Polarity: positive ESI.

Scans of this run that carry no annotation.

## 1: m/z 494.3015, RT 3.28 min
80.052 11
87.043 19
89.058 83
102.065 24
124.080 26
133.085 100
155.097 43
177.111 63
199.125 44
221.140 32
243.150 15
267.157 11
479.205 7
491.266 16

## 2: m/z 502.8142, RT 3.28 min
87.041 10
89.057 68
102.067 11
133.085 100
161.113 9
166.089 29
177.113 48
188.101 10
199.121 13
210.114 23
221.140 19
232.130 10
274.180 11
501.255 18

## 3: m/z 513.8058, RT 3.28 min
89.059 81
133.084 100
166.095 23
177.113 60
188.101 54
210.118 38
221.139 28
254.145 24
276.152 29
494.292 36
505.291 70
505.793 53
511.246 36
511.279 45

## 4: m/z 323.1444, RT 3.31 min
85.061 15
97.027 13
111.075 10
123.042 16
135.080 12
153.092 15
167.106 12
208.100 9
281.138 12
304.140 18
305.177 25
313.173 10
321.169 53
323.147 100

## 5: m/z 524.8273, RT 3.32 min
89.058 98
133.084 44
137.061 24
166.091 27
175.097 19
177.112 100
181.049 26
188.105 35
210.111 23
221.140 58
522.234 17
522.273 20
523.257 55
523.305 27

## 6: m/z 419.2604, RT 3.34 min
95.093 6
139.077 6
141.090 7
161.097 6
199.130 7
217.142 7
245.138 8
292.147 7
365.197 9
381.234 6
382.206 6
401.210 6
417.194 12
419.261 100

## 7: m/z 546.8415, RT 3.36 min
89.057 86
133.085 100
166.090 49
177.114 64
181.050 20
188.106 18
210.118 34
221.139 68
243.156 21
265.167 21
309.191 25
321.126 18
545.194 21
545.282 47

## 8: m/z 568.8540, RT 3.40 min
89.057 53
124.080 20
133.084 81
166.086 14
175.092 13
177.111 46
184.073 88
199.124 16
221.139 40
243.146 10
247.131 13
254.142 13
566.294 10
567.308 100

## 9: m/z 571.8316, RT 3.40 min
89.057 36
131.068 12
133.086 39
143.102 13
177.113 28
184.072 100
188.103 15
221.134 12
254.145 10
298.177 10
397.246 11
569.254 10
569.332 33
570.298 47

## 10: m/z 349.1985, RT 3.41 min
110.057 2
163.073 2
189.003 2
189.111 3
233.118 3
249.146 2
256.116 2
271.155 2
313.177 2
315.194 5
331.166 2
347.146 4
347.183 5
349.200 100

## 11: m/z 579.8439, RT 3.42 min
89.057 100
133.089 51
155.099 75
167.069 40
177.109 56
184.068 65
209.081 40
262.127 40
339.129 52
569.359 75
571.318 46
571.832 47
577.299 41
577.335 55

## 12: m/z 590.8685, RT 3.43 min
89.058 96
95.050 16
133.086 100
177.111 91
188.104 42
208.140 32
210.116 28
221.139 47
232.132 50
265.169 44
349.202 25
353.202 18
589.312 84
590.865 24

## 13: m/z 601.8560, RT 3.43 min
89.057 68
133.085 55
166.087 34
177.115 86
188.102 27
221.140 43
295.697 27
581.356 27
590.868 67
591.364 56
593.345 71
594.346 28
599.371 51
601.854 100

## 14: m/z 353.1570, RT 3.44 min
111.075 7
113.060 7
123.079 7
153.090 8
167.112 5
193.124 6
195.098 5
225.079 5
274.087 6
333.207 7
335.185 5
351.175 15
351.215 80
353.157 100

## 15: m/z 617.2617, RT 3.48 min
227.926 22
243.942 20
245.935 21
246.921 18
269.934 18
287.948 34
289.941 19
351.960 23
393.967 19
413.979 22
475.989 19
540.004 66
558.020 23
617.255 100

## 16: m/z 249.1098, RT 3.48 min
113.060 3
119.072 3
123.041 3
161.059 5
164.080 4
173.086 3
180.057 4
204.091 5
208.093 4
212.012 3
238.076 5
247.068 7
247.132 4
249.111 100

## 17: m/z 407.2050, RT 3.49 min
137.056 3
207.136 3
223.089 3
233.115 4
245.143 3
249.108 5
251.127 31
252.130 4
387.214 3
389.207 4
391.240 3
405.187 22
405.222 8
407.203 100

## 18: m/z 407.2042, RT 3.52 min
81.067 4
127.074 7
129.093 4
153.089 5
181.049 5
193.123 7
233.109 5
251.126 31
275.128 4
319.153 5
389.247 4
405.189 20
405.231 16
407.204 100

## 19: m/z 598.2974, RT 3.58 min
86.094 3
173.096 2
184.073 100
185.076 7
299.108 5
327.181 3
417.244 3
428.198 2
447.199 3
538.311 3
595.341 11
596.243 3
596.329 4
598.296 60

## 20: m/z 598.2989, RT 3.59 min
104.104 4
131.047 5
147.081 4
167.072 4
184.073 100
185.079 9
186.078 5
223.133 7
337.166 4
595.274 9
595.345 21
596.281 6
596.347 11
598.299 80

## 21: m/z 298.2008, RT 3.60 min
125.099 24
163.116 42
165.089 32
176.077 24
222.150 26
229.102 26
231.146 24
238.184 25
248.150 25
261.140 26
279.163 25
279.194 37
281.185 26
298.205 100

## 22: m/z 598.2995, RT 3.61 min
153.090 8
165.092 15
184.073 100
193.123 8
195.099 8
203.067 10
271.098 11
359.111 8
453.242 9
595.353 63
596.295 13
596.339 13
596.368 14
598.299 41

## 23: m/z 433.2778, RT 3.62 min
123.078 4
131.085 4
151.078 5
179.109 4
209.116 4
227.127 5
242.124 4
317.101 4
379.213 4
397.233 5
413.215 7
431.212 11
431.235 12
433.278 100

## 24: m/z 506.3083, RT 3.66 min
89.057 68
102.066 100
124.078 54
155.104 63
165.091 65
166.090 46
175.098 68
177.110 98
201.083 45
223.148 45
451.264 64
489.329 68
503.206 50
504.283 89

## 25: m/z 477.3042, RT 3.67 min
123.077 6
127.100 4
161.105 5
211.144 4
223.132 4
227.126 5
269.123 4
339.148 5
379.242 4
441.288 5
457.242 5
461.277 6
475.229 13
477.302 100

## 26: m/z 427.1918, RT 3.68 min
95.044 11
121.064 16
147.080 10
156.009 10
167.099 13
209.116 11
241.108 11
391.210 10
408.198 13
409.258 12
411.100 11
425.209 34
425.255 58
427.191 100

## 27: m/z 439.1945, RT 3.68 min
111.077 9
123.085 9
125.057 9
145.098 11
165.090 9
249.112 9
303.161 12
419.193 13
424.238 9
436.244 12
437.176 12
437.209 32
437.250 74
439.191 100

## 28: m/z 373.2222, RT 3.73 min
165.086 8
171.101 14
179.109 9
187.094 8
199.116 8
239.124 7
319.192 10
349.000 11
356.219 13
357.206 11
371.210 11
371.240 11
371.273 14
373.219 100

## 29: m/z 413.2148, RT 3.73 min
85.064 4
97.062 4
127.111 8
129.092 4
139.078 4
143.109 4
181.123 4
198.102 5
203.147 5
251.161 4
361.242 5
393.251 5
411.268 4
413.216 100

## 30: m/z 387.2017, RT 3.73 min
95.080 15
97.063 26
97.100 17
143.107 35
179.109 18
189.112 19
217.150 15
245.144 22
294.172 19
351.215 52
352.219 20
353.239 19
373.234 16
387.197 100

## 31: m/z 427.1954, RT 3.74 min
101.057 4
137.057 5
141.093 5
143.106 5
167.104 5
179.082 5
193.122 4
209.151 5
351.208 6
375.231 4
409.228 6
411.278 4
425.213 59
427.198 100

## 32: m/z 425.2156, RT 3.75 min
107.084 5
123.037 7
125.054 5
133.066 5
169.085 6
183.102 7
215.143 5
252.124 6
359.177 5
391.252 7
407.208 7
415.177 5
423.231 28
425.212 100

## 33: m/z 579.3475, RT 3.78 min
155.102 16
163.068 11
291.162 12
335.178 13
351.187 11
379.211 14
396.247 12
429.172 12
519.292 14
563.276 13
577.225 12
577.298 66
577.331 92
579.349 100

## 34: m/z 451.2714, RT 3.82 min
145.106 6
147.079 6
210.107 6
225.113 7
265.152 5
391.222 6
393.226 6
415.229 7
431.255 10
433.265 8
448.304 10
449.217 44
449.249 55
451.267 100

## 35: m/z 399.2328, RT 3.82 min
99.042 9
143.105 9
153.089 7
167.111 8
181.085 8
195.098 7
197.089 8
297.172 8
347.238 7
365.233 9
379.248 9
381.229 12
397.212 25
399.234 100

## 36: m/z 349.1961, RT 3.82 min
99.038 12
99.066 6
151.111 6
165.086 7
169.104 7
173.138 7
209.117 17
252.091 7
275.129 9
293.169 7
333.200 11
347.180 14
347.226 8
349.199 100

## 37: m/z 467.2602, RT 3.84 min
81.068 13
99.042 14
128.075 14
207.104 15
251.125 96
267.160 15
281.135 14
309.171 13
351.180 15
365.203 17
464.225 18
465.245 54
465.294 13
467.257 100

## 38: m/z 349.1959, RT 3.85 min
101.058 3
107.084 3
121.063 2
159.116 3
161.096 2
167.086 2
177.089 2
183.105 2
251.125 2
311.221 2
331.177 2
333.209 4
347.179 4
349.198 100

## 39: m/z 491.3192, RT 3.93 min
83.082 3
123.078 3
139.080 2
209.152 3
211.117 2
211.135 4
265.153 3
351.147 3
435.277 3
473.251 4
475.246 3
475.278 2
489.240 9
491.318 100

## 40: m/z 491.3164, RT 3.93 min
81.069 4
127.073 3
139.074 4
141.092 6
143.110 3
227.129 5
251.125 4
349.197 3
431.226 3
473.231 5
475.267 7
489.247 18
489.280 11
491.319 100

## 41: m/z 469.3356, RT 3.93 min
100.085 14
117.090 39
167.101 16
175.131 31
193.121 14
233.112 15
233.172 17
251.126 14
265.100 15
265.145 19
299.174 13
413.273 16
467.224 32
467.259 100

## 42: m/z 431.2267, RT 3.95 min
123.081 7
125.098 8
151.073 10
169.087 14
171.102 14
209.120 7
227.128 100
228.134 10
243.124 16
244.126 6
245.140 25
413.217 77
414.222 13
429.220 8

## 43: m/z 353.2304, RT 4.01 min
132.082 5
135.098 6
167.105 6
183.117 5
191.140 5
224.103 5
232.079 6
235.110 5
293.182 6
334.195 5
335.186 12
351.174 9
351.216 39
353.228 100

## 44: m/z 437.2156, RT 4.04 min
155.109 7
156.011 7
171.106 6
183.097 5
194.130 5
291.188 5
308.160 5
377.235 9
417.256 10
419.242 6
435.190 11
435.233 63
435.270 91
437.217 100

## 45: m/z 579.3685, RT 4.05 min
137.092 7
143.108 9
185.095 8
279.159 8
352.163 7
401.192 7
421.266 7
523.340 9
543.365 9
559.300 9
576.310 12
576.385 11
576.418 9
577.335 100

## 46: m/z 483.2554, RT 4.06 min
81.067 11
97.061 12
123.040 23
139.110 13
183.101 19
203.107 11
263.162 14
433.264 14
449.244 12
463.298 13
480.237 14
481.243 67
481.271 59
483.255 100

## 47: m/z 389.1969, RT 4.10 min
109.099 12
125.097 9
138.123 7
191.076 8
201.054 8
205.084 6
209.112 9
227.133 10
229.148 8
352.209 7
358.173 7
370.870 7
387.224 8
389.194 100

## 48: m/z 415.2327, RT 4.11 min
83.083 13
97.097 18
119.089 9
123.040 10
125.095 25
167.110 10
171.105 15
189.114 14
227.130 10
379.246 13
395.241 8
413.216 10
413.277 8
415.234 100

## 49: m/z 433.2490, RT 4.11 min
83.085 6
97.098 7
125.094 23
143.105 6
171.101 38
189.113 17
227.126 70
228.131 7
245.139 100
246.141 15
397.226 24
415.231 46
416.238 11
431.233 6

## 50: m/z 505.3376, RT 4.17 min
131.088 8
149.097 8
155.108 7
166.125 6
176.107 7
189.123 8
227.127 7
245.138 9
251.122 7
485.316 8
487.226 7
503.259 16
503.308 10
505.334 100

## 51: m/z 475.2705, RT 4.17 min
123.081 22
170.110 19
193.120 20
209.052 16
263.108 17
441.198 17
441.271 19
455.211 23
457.261 22
459.257 17
472.186 23
473.251 40
473.286 20
475.267 100

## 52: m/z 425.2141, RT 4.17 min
81.068 10
91.054 17
113.056 15
123.080 12
161.138 9
165.091 14
181.117 9
249.152 11
261.219 10
285.026 13
361.243 10
405.216 10
423.237 18
425.213 100

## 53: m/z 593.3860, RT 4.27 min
123.040 4
155.109 4
208.072 4
227.126 5
377.190 5
413.217 4
434.237 5
537.344 5
573.299 4
576.366 4
590.303 6
590.391 7
591.312 39
593.386 100

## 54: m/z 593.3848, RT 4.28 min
99.041 6
177.129 4
227.061 4
261.158 6
285.129 5
374.161 5
376.188 5
379.215 6
537.292 6
573.304 5
590.355 5
590.387 4
591.311 27
593.386 100

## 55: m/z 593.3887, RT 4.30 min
193.123 7
255.232 15
291.171 8
291.195 7
389.206 8
401.218 10
479.273 15
533.309 9
537.303 11
537.339 8
573.300 7
575.357 11
591.316 30
593.384 100

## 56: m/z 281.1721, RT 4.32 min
107.045 8
109.095 12
147.081 8
147.121 8
149.016 8
194.125 7
199.096 8
214.068 7
237.067 7
239.119 7
253.262 7
258.054 7
265.175 7
281.173 100

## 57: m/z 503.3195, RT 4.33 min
83.048 6
123.037 4
156.034 4
181.123 4
209.122 5
277.180 5
373.217 7
469.244 7
485.278 6
487.296 5
487.343 4
501.269 13
501.322 4
503.318 100

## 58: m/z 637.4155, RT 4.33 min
157.107 5
227.128 9
267.115 5
279.118 6
291.158 5
307.151 5
558.105 5
619.310 5
622.350 5
634.308 9
634.365 8
635.298 15
635.376 36
637.414 100

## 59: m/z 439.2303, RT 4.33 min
181.081 7
196.193 7
239.088 7
261.114 7
312.123 11
350.187 7
399.169 7
419.284 8
421.265 6
436.279 19
437.217 16
437.255 20
437.279 13
439.231 100

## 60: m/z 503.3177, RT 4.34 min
99.041 5
125.095 6
151.075 6
153.093 7
188.072 5
199.114 5
207.137 5
227.052 5
245.138 9
299.147 5
489.516 6
501.227 7
501.280 9
503.315 100

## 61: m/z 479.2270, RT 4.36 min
123.043 9
125.095 9
151.117 8
195.115 8
209.114 9
253.140 9
307.204 10
348.225 9
351.222 8
459.281 10
463.271 9
477.242 36
477.287 31
479.226 100

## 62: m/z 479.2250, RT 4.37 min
95.084 15
115.074 13
119.087 16
125.061 17
135.124 12
237.154 19
243.153 22
251.129 12
443.173 12
461.284 12
476.234 15
477.246 31
477.278 38
479.226 100

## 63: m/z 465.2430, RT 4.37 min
115.073 10
133.063 12
151.112 11
167.104 11
223.094 13
226.084 11
249.107 13
249.151 13
259.148 11
323.155 14
462.224 11
463.231 20
463.269 50
465.246 100

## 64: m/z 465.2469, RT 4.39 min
123.040 15
133.063 11
151.114 18
155.110 14
211.150 12
218.121 10
249.122 13
279.998 10
293.178 13
326.140 14
430.259 12
463.227 40
463.265 28
465.245 100

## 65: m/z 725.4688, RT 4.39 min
184.072 12
192.073 9
255.092 11
298.170 8
301.178 9
375.217 8
470.251 8
517.313 9
706.402 8
721.441 8
722.375 11
722.424 13
723.361 22
725.467 100

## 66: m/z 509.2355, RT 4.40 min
140.007 10
159.067 10
159.122 15
165.092 13
323.159 13
393.218 10
441.329 11
479.290 14
491.285 11
493.318 12
506.307 21
507.252 51
507.285 37
509.236 100

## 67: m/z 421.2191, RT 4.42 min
151.077 3
193.122 3
211.093 12
212.092 4
217.143 9
233.115 9
267.119 3
293.184 4
303.165 3
385.257 5
419.189 3
419.239 35
419.284 6
421.221 100

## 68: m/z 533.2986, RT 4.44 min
113.055 42
171.101 49
199.096 56
209.150 61
245.139 68
345.187 64
356.219 38
417.226 42
419.237 68
469.254 40
513.273 46
517.269 38
530.356 66
531.288 100

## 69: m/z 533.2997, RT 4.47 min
175.110 13
245.139 17
345.197 12
369.215 19
373.187 23
387.237 22
419.238 15
457.240 12
477.284 19
495.336 13
515.295 20
519.264 12
531.289 59
533.307 100

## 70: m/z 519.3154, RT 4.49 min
83.048 31
137.093 18
157.090 25
227.130 25
315.160 23
345.231 20
359.203 19
373.225 20
387.219 22
501.298 37
502.309 22
503.275 17
517.281 100
519.323 94

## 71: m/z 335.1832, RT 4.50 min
87.040 4
147.112 5
152.115 4
177.144 4
234.042 4
240.150 7
245.071 5
247.092 5
251.106 5
259.099 6
264.133 4
299.227 6
318.184 5
335.184 100

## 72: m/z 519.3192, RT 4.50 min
111.078 23
125.097 27
149.098 22
171.105 16
217.141 16
245.136 34
359.204 29
374.222 18
377.195 18
387.241 19
483.294 27
501.301 31
517.272 100
517.310 58

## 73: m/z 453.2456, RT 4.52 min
125.095 10
171.135 6
183.101 8
209.112 11
245.141 9
265.142 6
267.121 7
285.025 8
287.180 7
293.211 7
435.290 8
450.240 18
451.267 48
453.245 100

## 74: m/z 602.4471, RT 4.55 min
101.060 27
137.056 22
141.093 22
175.135 55
213.114 37
329.179 23
335.173 23
525.251 31
583.337 23
585.421 31
599.239 37
599.300 34
599.348 42
602.446 100

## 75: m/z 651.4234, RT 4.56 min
143.103 7
193.126 6
227.138 6
307.209 5
420.247 5
428.246 5
613.336 5
615.286 5
631.352 6
633.356 5
648.330 7
648.388 7
649.349 23
651.428 100

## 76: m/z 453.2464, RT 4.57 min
83.047 2
137.093 2
149.091 2
163.114 3
227.131 2
227.153 2
243.100 2
351.216 2
433.254 2
435.227 2
450.247 2
451.195 2
451.264 14
453.245 100

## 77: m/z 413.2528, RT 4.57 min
81.070 15
82.036 13
123.081 17
139.116 11
145.099 15
161.102 11
169.118 11
205.120 22
223.135 23
227.127 20
395.254 11
411.247 17
411.278 30
413.256 100

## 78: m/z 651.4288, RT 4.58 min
113.056 5
125.094 7
179.112 5
184.074 5
187.114 6
303.177 5
525.268 7
631.338 6
648.340 6
648.377 6
648.482 5
649.319 19
649.358 31
651.426 100

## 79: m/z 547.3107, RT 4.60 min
213.112 46
227.130 27
231.124 26
245.140 21
355.211 41
359.205 30
373.221 61
401.218 51
511.292 47
529.301 100
530.301 28
531.296 20
545.270 26
545.343 19

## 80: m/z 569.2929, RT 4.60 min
125.095 7
171.104 5
213.125 5
251.126 6
381.190 4
395.201 6
535.325 7
551.323 7
566.328 10
566.378 10
567.274 13
567.313 21
567.376 7
569.290 100

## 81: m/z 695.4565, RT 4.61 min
143.104 5
223.134 4
351.220 5
365.188 4
379.204 5
509.219 4
546.168 5
583.292 4
678.385 4
679.389 5
688.349 4
692.372 6
693.379 21
695.451 100

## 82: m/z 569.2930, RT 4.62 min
125.095 5
149.098 3
227.132 4
307.190 2
381.190 5
387.209 2
395.206 6
409.182 5
409.214 3
437.207 3
566.323 5
566.369 6
567.317 10
569.294 100

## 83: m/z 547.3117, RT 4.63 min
125.094 22
199.094 20
227.129 41
245.138 43
341.197 54
359.207 48
369.226 39
373.217 24
387.200 53
387.237 40
415.234 35
511.291 56
529.304 100
545.322 34

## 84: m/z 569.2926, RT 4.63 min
177.122 4
227.118 4
267.122 4
291.198 4
327.181 4
409.181 4
409.227 7
437.209 4
551.289 4
566.298 4
566.338 6
566.374 6
567.312 12
569.293 100

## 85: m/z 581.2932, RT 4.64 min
119.086 5
123.040 5
201.119 6
209.078 6
213.114 5
223.098 6
393.194 6
463.264 6
501.284 7
533.272 5
565.337 7
578.349 17
579.349 54
581.292 100

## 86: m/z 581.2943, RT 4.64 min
99.041 7
126.097 7
155.106 6
227.132 13
309.176 6
393.188 9
463.263 8
521.305 7
549.313 6
561.340 6
578.343 33
579.350 86
579.414 6
581.292 100

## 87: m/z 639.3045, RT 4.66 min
152.068 13
153.087 10
161.096 12
225.068 12
267.178 11
291.198 11
349.198 10
415.228 14
636.335 15
636.370 18
637.284 16
637.324 19
637.389 46
639.303 100

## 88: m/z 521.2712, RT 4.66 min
99.038 7
109.099 8
119.084 7
123.079 7
155.104 8
171.114 7
211.114 7
319.162 7
351.182 7
501.326 11
518.292 12
519.297 56
519.330 76
521.271 100

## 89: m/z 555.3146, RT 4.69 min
109.064 8
115.077 4
125.094 5
127.071 6
197.077 4
245.140 7
367.210 6
396.196 7
409.217 8
535.322 4
552.346 5
553.264 8
553.333 6
555.316 100

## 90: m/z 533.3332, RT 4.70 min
125.092 40
171.100 66
184.072 41
217.142 49
345.226 36
369.218 38
373.223 78
387.234 66
515.316 99
516.328 33
517.312 46
518.338 35
531.257 66
531.295 100

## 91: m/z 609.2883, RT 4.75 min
189.107 2
227.128 4
329.193 2
421.191 4
423.205 3
435.193 8
499.288 2
571.301 2
572.346 2
606.347 3
606.392 3
607.305 14
607.345 8
609.289 100
